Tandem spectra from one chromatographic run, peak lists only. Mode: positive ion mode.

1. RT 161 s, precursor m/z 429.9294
big peaks, above 50% of base peak	203.1026
mid-size peaks, 10-50%	199.1803 / 358.2095
small peaks, below 10%	204.1065 / 249.0984 / 347.6964 / 217.1194 / 350.1506 / 387.4420 / 402.2332 / 266.1223 / 416.8839 / 282.1772 / 369.1744 / 416.4299 / 220.1206 / 239.1142 / 316.1861 / 423.7204

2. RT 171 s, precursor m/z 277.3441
big peaks, above 50% of base peak	213.1236
mid-size peaks, 10-50%	214.1273 / 254.1503
small peaks, below 10%	209.1257 / 225.1218 / 226.1552 / 208.1437 / 236.0107 / 241.0000 / 255.1543 / 213.0937

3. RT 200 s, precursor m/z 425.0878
big peaks, above 50% of base peak	213.1232
mid-size peaks, 10-50%	214.1285 / 263.1397 / 185.1662
small peaks, below 10%	407.7455 / 341.1507 / 294.1733 / 316.6876 / 301.1797 / 301.2850 / 355.1864 / 215.1278 / 354.8516 / 326.8547 / 311.1853 / 287.1574 / 410.1659 / 413.2093

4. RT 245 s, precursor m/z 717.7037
big peaks, above 50% of base peak	505.2397
mid-size peaks, 10-50%	226.1188 / 506.2415 / 488.2110 / 340.1604 / 507.2435 / 280.1287 / 341.1466 / 408.1880
small peaks, below 10%	227.1219 / 460.2169 / 198.1217 / 487.2287 / 302.1653 / 263.1023 / 374.1319 / 390.1734 / 604.3086 / 391.1611 / 213.1591 / 342.1445 / 489.2151 / 459.2259 / 312.1628

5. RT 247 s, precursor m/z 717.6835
big peaks, above 50% of base peak	505.2391
mid-size peaks, 10-50%	226.1195 / 506.2411 / 488.2131 / 340.1610 / 377.2455 / 568.8028
small peaks, below 10%	507.2423 / 359.7005 / 341.1459 / 377.7473 / 408.1895 / 390.1726 / 391.1807 / 530.7605 / 565.2787 / 489.2181 / 370.4515 / 437.7452 / 531.5780 / 333.1493 / 429.7366 / 477.7844 / 529.2873 / 710.3561 / 280.1298 / 437.9327 / 465.2810

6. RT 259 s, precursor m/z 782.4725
big peaks, above 50% of base peak	358.1717
mid-size peaks, 10-50%	326.2436 / 359.1731 / 782.4747 / 227.1744 / 226.1185 / 341.1460 / 457.2383 / 405.7583 / 360.1733
small peaks, below 10%	261.1175 / 406.2600 / 425.3083 / 426.3226 / 670.4045 / 228.1799 / 458.2404 / 327.2461 / 412.1917 / 360.4377 / 584.6212 / 397.3177 / 406.3053 / 300.0230 / 527.0667 / 671.4135 / 456.4960 / 556.3028

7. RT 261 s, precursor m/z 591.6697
big peaks, above 50% of base peak	260.1239
mid-size peaks, 10-50%	407.1916 / 261.1268
small peaks, below 10%	185.1290 / 405.7572 / 408.1935 / 242.1130 / 245.1270 / 332.1961 / 406.2578 / 314.1836 / 155.0811 / 217.1327 / 262.1258 / 429.2478

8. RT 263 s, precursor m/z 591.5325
big peaks, above 50% of base peak	260.1235
mid-size peaks, 10-50%	407.1912 / 405.7572 / 261.1264
small peaks, below 10%	332.1939 / 406.2581 / 408.1935 / 433.1107 / 429.2465 / 242.1128 / 559.3017 / 558.8050 / 245.1272 / 406.7623 / 302.1482 / 185.1288 / 559.8038 / 495.2526 / 585.6329 / 556.8334 / 155.0824 / 409.2010 / 314.1840 / 217.1343 / 574.3130 / 186.1308 / 396.7518 / 407.2291

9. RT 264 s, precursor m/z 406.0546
big peaks, above 50% of base peak	213.1231
mid-size peaks, 10-50%	242.1855 / 240.1340 / 295.1636 / 249.1590 / 187.1076
small peaks, below 10%	159.1112 / 171.1137 / 254.1485 / 215.1293 / 311.2080 / 342.2214 / 339.2012 / 214.1263 / 300.1938 / 341.2181 / 355.8725 / 233.0919 / 241.1372 / 226.1543 / 201.1229 / 225.1621 / 258.1454

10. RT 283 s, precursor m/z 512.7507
big peaks, above 50% of base peak	298.2114 / 227.1750
mid-size peaks, 10-50%	199.1801 / 299.2146 / 228.1786 / 369.2851
small peaks, below 10%	215.1394 / 283.1442 / 284.1949 / 397.2806 / 510.2799 / 229.1751 / 311.1386 / 185.1297 / 327.2480 / 286.1743 / 435.2377 / 213.1224 / 366.1976 / 398.2835 / 491.2497 / 326.2406 / 469.7265 / 463.2000 / 393.2088 / 200.1806 / 452.2166 / 249.1611

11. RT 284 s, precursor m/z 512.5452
big peaks, above 50% of base peak	298.2118 / 227.1752
mid-size peaks, 10-50%	199.1803 / 299.2156 / 369.2838 / 397.2817 / 228.1789
small peaks, below 10%	200.1838 / 215.1378 / 284.1964 / 171.1119 / 300.2169 / 286.1755 / 370.2858 / 213.1232 / 168.9452 / 398.2816 / 505.2610 / 187.1077 / 429.0516 / 287.1737 / 399.2944 / 497.2646 / 312.1897 / 436.9089 / 185.1253 / 313.6875 / 253.2199

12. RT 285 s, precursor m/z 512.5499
big peaks, above 50% of base peak	298.2122 / 227.1750
mid-size peaks, 10-50%	199.1797 / 228.1784 / 299.2141
small peaks, below 10%	369.2853 / 397.2812 / 200.1829 / 215.1388 / 370.2872 / 300.2173 / 249.1583 / 229.1819 / 396.2198 / 217.1904 / 201.1790 / 285.1993 / 253.2238

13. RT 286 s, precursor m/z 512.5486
big peaks, above 50% of base peak	298.2115 / 227.1752
mid-size peaks, 10-50%	199.1805 / 299.2151 / 369.2843 / 397.2818
small peaks, below 10%	228.1790 / 215.1389 / 284.1986 / 200.1837 / 312.1919 / 370.2862 / 300.1877 / 444.8816 / 465.2393 / 398.2791 / 213.1619 / 506.2509 / 216.1424 / 171.1153 / 399.2277 / 474.7969 / 185.1285 / 213.1252

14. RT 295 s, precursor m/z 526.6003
big peaks, above 50% of base peak	417.2223 / 227.1021 / 374.1704 / 417.7255
mid-size peaks, 10-50%	347.1909 / 199.1076 / 191.1175 / 219.1117 / 277.1177 / 249.1232 / 372.6988 / 363.6941 / 487.2552 / 418.2236 / 240.1337 / 233.1648 / 201.0863 / 228.1044 / 242.1865 / 459.2595 / 373.1994 / 375.1734 / 348.1947 / 460.2745 / 488.2565 / 408.7122 / 518.2955 / 364.1997

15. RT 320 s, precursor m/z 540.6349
big peaks, above 50% of base peak	213.1596 / 312.2272 / 227.1751
mid-size peaks, 10-50%	326.2428 / 313.2311 / 185.1657 / 229.1547 / 214.1621 / 425.3107 / 327.2462 / 199.1811
small peaks, below 10%	215.1373 / 228.1786 / 397.3146 / 199.1442 / 267.2072 / 281.2230 / 426.3117 / 186.1678 / 230.1598 / 398.3159 / 171.1499 / 215.1677 / 213.1222 / 304.1757 / 434.2196 / 437.7174 / 253.2254

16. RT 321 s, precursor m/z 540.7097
big peaks, above 50% of base peak	213.1593 / 312.2275 / 227.1748 / 326.2428
mid-size peaks, 10-50%	185.1647 / 313.2301 / 199.1810 / 425.3119 / 215.1395 / 229.1550 / 214.1622 / 327.2465 / 199.1440 / 397.3174
small peaks, below 10%	228.1777 / 267.2052 / 230.1578 / 186.1677 / 281.2234 / 398.3220 / 426.3154 / 215.1622 / 171.1494 / 294.2164 / 216.1439 / 512.5514 / 493.2538 / 296.1965

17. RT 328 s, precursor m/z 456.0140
big peaks, above 50% of base peak	227.1751 / 199.1799
mid-size peaks, 10-50%	229.1545 / 231.1718 / 200.1844 / 228.1760
small peaks, below 10%	230.1568 / 340.2581 / 213.1606

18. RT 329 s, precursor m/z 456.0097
big peaks, above 50% of base peak	227.1754 / 199.1809
mid-size peaks, 10-50%	229.1542 / 228.1780 / 231.1697 / 200.1841
small peaks, below 10%	230.1584 / 213.1592 / 340.2578 / 185.1658 / 410.2076

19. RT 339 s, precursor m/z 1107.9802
big peaks, above 50% of base peak	439.3551 / 421.3463
mid-size peaks, 10-50%	440.3598 / 457.3670 / 422.3497 / 295.1009 / 571.3962 / 597.3765 / 753.3563
small peaks, below 10%	458.3706 / 259.0814 / 553.3877 / 633.3922 / 441.3667 / 409.3434 / 615.3887 / 277.0929 / 233.1898 / 753.0986 / 423.3535 / 752.8528 / 813.4562 / 1003.4833 / 589.4083 / 753.8630 / 309.0793 / 678.3539 / 381.3151

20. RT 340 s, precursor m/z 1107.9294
big peaks, above 50% of base peak	439.3551 / 421.3456
mid-size peaks, 10-50%	457.3661 / 440.3581 / 458.3675 / 422.3498 / 553.3889 / 571.4031 / 615.3859 / 633.3892 / 295.1042
small peaks, below 10%	163.0605 / 403.3329 / 339.0900 / 409.3465 / 423.3583 / 800.8558 / 223.0588 / 313.2532 / 259.0803 / 611.3091 / 954.8054 / 440.9230 / 597.3776 / 404.3332 / 518.5212 / 1003.7889 / 533.9030

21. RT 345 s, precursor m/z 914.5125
big peaks, above 50% of base peak	630.3217
mid-size peaks, 10-50%	426.2318 / 638.3849 / 631.3254 / 914.5146 / 355.1976 / 709.4265 / 501.5508 / 539.3163 / 507.2559 / 502.2149 / 729.3895 / 501.8798 / 427.2377 / 502.8857 / 327.2020 / 256.1293 / 639.3847
small peaks, below 10%	592.3459 / 753.3235 / 710.4231 / 611.3600 / 734.9080 / 199.1077 / 398.2394 / 678.3567 / 444.2430 / 506.8925

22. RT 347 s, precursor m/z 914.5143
big peaks, above 50% of base peak	630.3226
mid-size peaks, 10-50%	631.3263 / 914.5151 / 638.3837 / 709.4228 / 355.1968 / 539.3154 / 639.3862 / 426.2330 / 284.1939 / 632.3320 / 501.5486 / 327.2029 / 610.3505 / 730.3951
small peaks, below 10%	427.2357 / 678.1465 / 610.3903 / 640.3831 / 432.2248 / 276.1301 / 501.8856 / 710.4228 / 502.2138 / 729.3873 / 502.5449 / 711.4255 / 508.2588

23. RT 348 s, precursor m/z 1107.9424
big peaks, above 50% of base peak	439.3548 / 421.3455
mid-size peaks, 10-50%	440.3595 / 457.3656 / 422.3478 / 403.3338 / 571.3953 / 597.3755 / 615.3886
small peaks, below 10%	423.3579 / 589.4060 / 501.5519 / 381.3148 / 598.3786 / 441.3593 / 321.0804 / 500.8858 / 641.3286 / 507.2566 / 752.3202 / 325.1130 / 572.4013 / 339.0927 / 502.2220 / 163.0615 / 458.3659 / 616.3972 / 409.3443

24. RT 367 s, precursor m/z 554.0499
big peaks, above 50% of base peak	506.2193 / 227.1140 / 506.5544 / 506.8852 / 221.1281 / 249.1230 / 507.2199
mid-size peaks, 10-50%	356.1551 / 243.1337 / 231.1124 / 507.5544 / 267.1092 / 338.1452 / 176.1073 / 215.1391 / 187.1437 / 390.2021 / 277.1173 / 469.2408 / 221.1039 / 249.0972 / 507.8861 / 261.1564 / 391.2073 / 250.0807 / 222.1304 / 344.1889
small peaks, below 10%	503.2840

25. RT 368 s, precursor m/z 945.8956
big peaks, above 50% of base peak	553.7785 / 506.2201 / 421.3450 / 439.3546 / 554.2792
mid-size peaks, 10-50%	506.8881 / 506.5550 / 507.2202 / 758.8282 / 440.3590 / 507.5511 / 759.8272 / 554.7809 / 759.3306 / 760.3258 / 422.3467 / 458.3697 / 457.3650 / 571.3976 / 508.2231
small peaks, below 10%	615.3794 / 203.1797 / 589.4049 / 761.3239 / 423.3597 / 597.3729 / 602.2740 / 244.1280

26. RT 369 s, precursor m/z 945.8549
big peaks, above 50% of base peak	553.7788 / 439.3538 / 554.2792
mid-size peaks, 10-50%	421.3465 / 506.2190 / 554.7795 / 506.5544 / 506.8845 / 507.2210 / 507.5545 / 440.3587 / 758.8277 / 759.3259 / 422.3503 / 759.8250 / 597.3727 / 760.3253
small peaks, below 10%	424.3705 / 403.3357 / 553.3839 / 555.7905 / 381.3128 / 571.3992 / 618.2776 / 529.8010 / 501.8786 / 653.1060 / 501.5569

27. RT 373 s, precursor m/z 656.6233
big peaks, above 50% of base peak	243.1340 / 231.1122 / 344.1957 / 249.1225 / 277.1182
mid-size peaks, 10-50%	215.1393 / 221.1282 / 491.2490 / 295.1284 / 362.2070 / 278.1213 / 408.2110 / 232.1159 / 187.1441 / 492.2515 / 222.1319 / 409.2134 / 345.1997 / 250.1282 / 463.2529 / 507.5592 / 507.2258 / 506.8880 / 585.8499
small peaks, below 10%	586.3419 / 244.1382 / 473.2411 / 509.2619

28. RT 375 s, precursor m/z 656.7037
big peaks, above 50% of base peak	231.1125 / 249.1219 / 344.1950 / 277.1172 / 243.1342
mid-size peaks, 10-50%	221.1280 / 491.2473 / 215.1385 / 408.2130 / 295.1282 / 345.2006 / 507.2265 / 506.8919 / 362.2061 / 492.2507 / 463.2551 / 244.1350 / 507.5612 / 232.1153 / 508.2245 / 197.1287 / 507.8892 / 296.1330 / 250.1260 / 176.1077 / 222.1314
small peaks, below 10%	509.2588 / 278.1212

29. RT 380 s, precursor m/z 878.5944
big peaks, above 50% of base peak	392.1087 / 684.1972 / 335.0863
mid-size peaks, 10-50%	666.1862 / 374.0988 / 685.1992 / 393.1116 / 293.0990 / 317.0764 / 702.2095 / 311.1068 / 686.1970 / 667.1880 / 394.1023 / 497.1490 / 336.0910 / 668.1887 / 318.0802 / 687.2021 / 648.1767
small peaks, below 10%	479.1415 / 507.5554 / 605.1730 / 506.8914 / 461.1292 / 488.1892 / 631.3394 / 703.2122

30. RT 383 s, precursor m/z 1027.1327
big peaks, above 50% of base peak	630.3224
mid-size peaks, 10-50%	631.3243 / 298.2114 / 426.2322 / 729.3889 / 822.5052 / 355.1948 / 652.4016 / 751.4678
small peaks, below 10%	752.4752 / 397.2804 / 632.3278 / 227.1738 / 800.4237 / 612.3118 / 369.2843 / 327.2007 / 801.4267 / 494.3358 / 823.5107 / 753.4686 / 432.2259 / 398.2369 / 356.2021 / 398.2842 / 328.2002 / 581.3683 / 177.0744

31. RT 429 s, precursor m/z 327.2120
big peaks, above 50% of base peak	291.0604
mid-size peaks, 10-50%	309.0731 / 209.9930 / 292.0647 / 249.0144
small peaks, below 10%	234.9977 / 273.0476 / 293.0571 / 208.9828 / 222.9980 / 237.0137

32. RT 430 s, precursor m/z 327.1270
big peaks, above 50% of base peak	291.0613
mid-size peaks, 10-50%	309.0715 / 292.0642
small peaks, below 10%	208.9842 / 209.9917 / 293.0578 / 273.0514 / 223.0003 / 237.0138 / 249.0135 / 234.9978 / 250.0212 / 310.0757 / 196.9799 / 221.0164 / 294.0574

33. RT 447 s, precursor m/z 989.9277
big peaks, above 50% of base peak	171.1382 / 271.1172 / 349.2205 / 189.1490
mid-size peaks, 10-50%	307.1380 / 253.1066 / 257.1015 / 281.1738 / 239.0917 / 289.1263 / 172.1411 / 245.1011 / 350.2252
small peaks, below 10%	335.2062 / 161.0806 / 321.1508 / 272.1199 / 275.1125 / 190.1519 / 282.1776 / 254.1116 / 308.1427 / 209.0800 / 293.1223 / 213.0753 / 336.2082 / 417.1744 / 227.0922

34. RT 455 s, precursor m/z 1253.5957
big peaks, above 50% of base peak	321.1537 / 271.1169
mid-size peaks, 10-50%	307.1376 / 453.1936 / 439.1801 / 293.1223 / 257.1007 / 335.2054 / 239.0902 / 289.1269 / 467.2101 / 253.1076 / 322.1575 / 431.1894 / 171.1380 / 275.1121 / 272.1188 / 161.0799 / 454.1997 / 417.1744 / 189.1486
small peaks, below 10%	425.1644 / 243.0856 / 403.1599 / 245.1009 / 440.1834 / 613.2683 / 349.2219

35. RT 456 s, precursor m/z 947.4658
big peaks, above 50% of base peak	271.1169 / 321.1539 / 307.1369
mid-size peaks, 10-50%	257.1012 / 289.1280 / 253.1071 / 321.1893 / 161.0806 / 322.1554 / 431.1872 / 161.1159 / 272.1195 / 239.0912 / 349.2213
small peaks, below 10%	245.1014 / 481.2278 / 303.1448 / 439.1802 / 254.1088 / 273.1273 / 290.1304 / 213.1216 / 322.1933 / 195.0648 / 467.2065 / 733.3794 / 253.2029 / 521.2413

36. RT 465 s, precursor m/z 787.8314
big peaks, above 50% of base peak	321.1534 / 271.1168
mid-size peaks, 10-50%	307.1378 / 321.1895 / 253.1072 / 245.1033 / 439.1812 / 467.2111 / 289.1270 / 257.1019 / 322.1568 / 481.2262 / 431.1891 / 161.1164 / 481.2624 / 417.1717 / 239.0912 / 177.0752 / 254.1095
small peaks, below 10%	161.0811 / 468.2162 / 211.0931 / 272.1222 / 307.1769 / 308.1386 / 440.1790 / 432.1898 / 399.1678

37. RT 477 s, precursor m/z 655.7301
big peaks, above 50% of base peak	171.1376 / 271.1166 / 253.1064
mid-size peaks, 10-50%	257.1021 / 307.1384 / 239.0921 / 289.1268 / 189.1490 / 161.0811 / 272.1200 / 209.0800 / 177.0765 / 258.1035 / 245.1002 / 254.1110 / 281.1731 / 197.0800 / 495.2752
small peaks, below 10%	399.1643 / 221.0791 / 190.1528 / 275.1106 / 172.1425 / 213.0777 / 308.1395 / 290.1314 / 285.1348 / 240.0897

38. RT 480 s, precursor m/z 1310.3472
big peaks, above 50% of base peak	271.1174 / 307.1382 / 453.1960 / 349.2209
mid-size peaks, 10-50%	321.1531 / 253.1075 / 335.2053 / 467.2097 / 431.1894 / 495.2785 / 417.1739 / 257.1018 / 272.1208 / 289.1277 / 189.1484 / 655.3530 / 239.0910 / 454.1976 / 171.1376 / 281.1732 / 381.1532 / 293.1219 / 350.2235 / 308.1407 / 418.1779
small peaks, below 10%	245.1004 / 399.1641 / 577.2477

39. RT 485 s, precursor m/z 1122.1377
big peaks, above 50% of base peak	271.1170 / 321.1538
mid-size peaks, 10-50%	307.1378 / 253.1065 / 257.1015 / 289.1273 / 239.0911 / 453.1958 / 171.1380 / 335.2057 / 293.1223 / 322.1570 / 272.1206 / 189.1484 / 467.2119 / 431.1905 / 245.1016 / 349.2209 / 275.1114 / 417.1735 / 399.1642
small peaks, below 10%	308.1407 / 290.1302 / 454.1968 / 161.0815 / 281.1735 / 336.2088 / 381.1529

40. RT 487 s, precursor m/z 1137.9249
big peaks, above 50% of base peak	321.1532 / 323.1324 / 271.1166 / 307.1379 / 171.1380
mid-size peaks, 10-50%	253.1061 / 349.2220 / 289.1288 / 431.1895 / 189.1477 / 322.1577 / 483.2072 / 324.1363 / 254.1099 / 239.0923 / 467.2112 / 293.1247 / 335.2081 / 161.0806 / 281.1754 / 273.0951 / 469.1889 / 177.0753 / 272.1224 / 245.1018 / 365.2171 / 287.1125 / 308.1423

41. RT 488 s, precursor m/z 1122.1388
big peaks, above 50% of base peak	321.1534 / 271.1169
mid-size peaks, 10-50%	307.1379 / 289.1277 / 257.1019 / 453.1943 / 253.1068 / 467.2109 / 171.1380 / 322.1572 / 431.1891 / 239.0915 / 293.1211 / 335.2044 / 275.1120 / 272.1193 / 189.1477
small peaks, below 10%	417.1740 / 349.2232 / 321.1896 / 245.0995 / 308.1405 / 281.1750 / 413.1790 / 449.2001 / 399.1637 / 299.1848 / 323.1306

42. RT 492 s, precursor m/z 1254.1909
big peaks, above 50% of base peak	321.1532
mid-size peaks, 10-50%	271.1165 / 307.1371 / 322.1570 / 453.1959 / 439.1795 / 253.1060 / 289.1268 / 431.1898 / 293.1219 / 257.1014 / 349.2214 / 321.1909 / 239.0906 / 467.2096
small peaks, below 10%	243.0853 / 275.1122 / 417.1737 / 189.1475 / 381.1534 / 272.1210 / 454.1979 / 281.1718 / 245.1018 / 481.2254 / 385.1491 / 403.1598 / 613.2650

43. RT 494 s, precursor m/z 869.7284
big peaks, above 50% of base peak	851.3678 / 731.3383 / 852.3752
mid-size peaks, 10-50%	612.2636 / 594.2546 / 258.1223 / 396.1627 / 732.3404 / 683.3019 / 576.2448 / 210.0864 / 454.1953 / 714.3304 / 833.3625 / 713.3257 / 798.3418 / 834.3633 / 402.1545 / 315.1457 / 416.1913 / 595.2504 / 555.2430 / 853.3775 / 799.3492 / 613.2636 / 762.3246 / 556.2529
small peaks, below 10%	474.2224

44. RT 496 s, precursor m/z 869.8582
big peaks, above 50% of base peak	851.3708 / 852.3739
mid-size peaks, 10-50%	731.3372 / 732.3423 / 594.2565 / 833.3601 / 258.1224 / 733.3460 / 612.2654 / 474.2212 / 416.1946 / 853.3793 / 576.2452 / 210.0876 / 713.3310 / 396.1629
small peaks, below 10%	454.1946 / 595.2554 / 555.2444 / 798.3420 / 315.1432 / 456.2095 / 665.2906 / 683.3011 / 815.4275 / 834.3631 / 537.2307 / 722.3120

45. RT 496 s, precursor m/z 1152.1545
big peaks, above 50% of base peak	321.1536 / 323.1328
mid-size peaks, 10-50%	271.1169 / 349.2209 / 171.1382 / 322.1568 / 189.1487 / 337.1478 / 483.2058 / 253.1067 / 307.1363
small peaks, below 10%	350.2242 / 281.1736 / 289.1274 / 324.1367 / 869.3782 / 272.1201 / 161.0801 / 447.1833 / 303.1423 / 285.1311 / 431.1911 / 287.1121 / 415.1578 / 245.1018 / 484.2100 / 335.2062 / 255.0874

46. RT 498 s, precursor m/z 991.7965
big peaks, above 50% of base peak	869.3771 / 321.1524
mid-size peaks, 10-50%	801.4031 / 826.4723 / 832.4251 / 189.1482 / 323.1333 / 349.2208 / 322.1559 / 253.1083 / 917.6071 / 787.4444 / 595.2619 / 831.4251 / 257.1020 / 803.3577

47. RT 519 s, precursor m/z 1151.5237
big peaks, above 50% of base peak	365.2162 / 177.0761
mid-size peaks, 10-50%	321.1537 / 347.2058 / 171.1370 / 366.2200 / 189.1481 / 271.1179 / 329.1951
small peaks, below 10%	307.1384 / 349.2232 / 322.1566 / 853.3792 / 253.1057 / 511.2733 / 289.1282 / 195.0863 / 323.1337 / 330.1982 / 269.1010 / 367.2217 / 305.1190 / 259.1141 / 287.1099 / 348.2078 / 337.1456 / 483.2027 / 493.2617

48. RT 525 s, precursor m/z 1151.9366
big peaks, above 50% of base peak	321.1535 / 337.1486 / 271.1167
mid-size peaks, 10-50%	307.1385 / 171.1378 / 349.2208 / 253.1059 / 281.1736 / 287.1116 / 189.1483 / 322.1558 / 289.1264 / 303.1413 / 338.1506 / 272.1202 / 431.1881 / 335.2038 / 1121.5515
small peaks, below 10%	483.2066 / 785.5614 / 323.1331 / 190.1524 / 447.1823 / 301.1255 / 407.2523 / 467.2086 / 269.1023 / 172.1387

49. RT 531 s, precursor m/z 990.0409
big peaks, above 50% of base peak	321.1534 / 349.2208
mid-size peaks, 10-50%	271.1171 / 189.1490 / 171.1380 / 307.1384 / 289.1277 / 322.1562 / 253.1064 / 303.1449
small peaks, below 10%	431.1923 / 281.1756 / 467.2124 / 323.1585 / 350.2227 / 591.2615 / 381.1518 / 172.1408 / 257.1017 / 463.2142 / 285.1311 / 417.1738 / 272.1208 / 413.1758 / 282.1724 / 669.3662 / 161.0802 / 240.0943

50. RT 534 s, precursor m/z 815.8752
big peaks, above 50% of base peak	271.1171 / 321.1540
mid-size peaks, 10-50%	307.1374 / 171.1379 / 253.1054 / 289.1272 / 257.1006 / 349.2206 / 189.1486 / 245.1019 / 272.1194 / 322.1567 / 161.0793 / 239.0918 / 413.1785 / 290.1291 / 431.1878 / 243.1219 / 303.1433 / 254.1086 / 449.1995 / 335.2052 / 467.2101
small peaks, below 10%	417.1761 / 350.2232 / 285.1303 / 282.1750 / 215.0911

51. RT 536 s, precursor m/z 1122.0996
big peaks, above 50% of base peak	307.1374 / 271.1174 / 321.1527 / 289.1267
mid-size peaks, 10-50%	253.1063 / 257.1014 / 171.1375 / 349.2215 / 189.1478 / 431.1895 / 467.2098 / 322.1567 / 272.1181 / 399.1640 / 417.1740 / 308.1402 / 350.2237 / 245.1018 / 239.0918 / 161.0808
small peaks, below 10%	331.2065 / 323.1564 / 453.1968 / 275.1126 / 281.1719 / 172.1423 / 495.2730 / 290.1311

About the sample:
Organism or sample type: Sorangium cellulosum
Instrument: maXis 4G
Method: SPL-MS2
Extract: culture extract
Medium: H medium
Strain: So ce38
Project: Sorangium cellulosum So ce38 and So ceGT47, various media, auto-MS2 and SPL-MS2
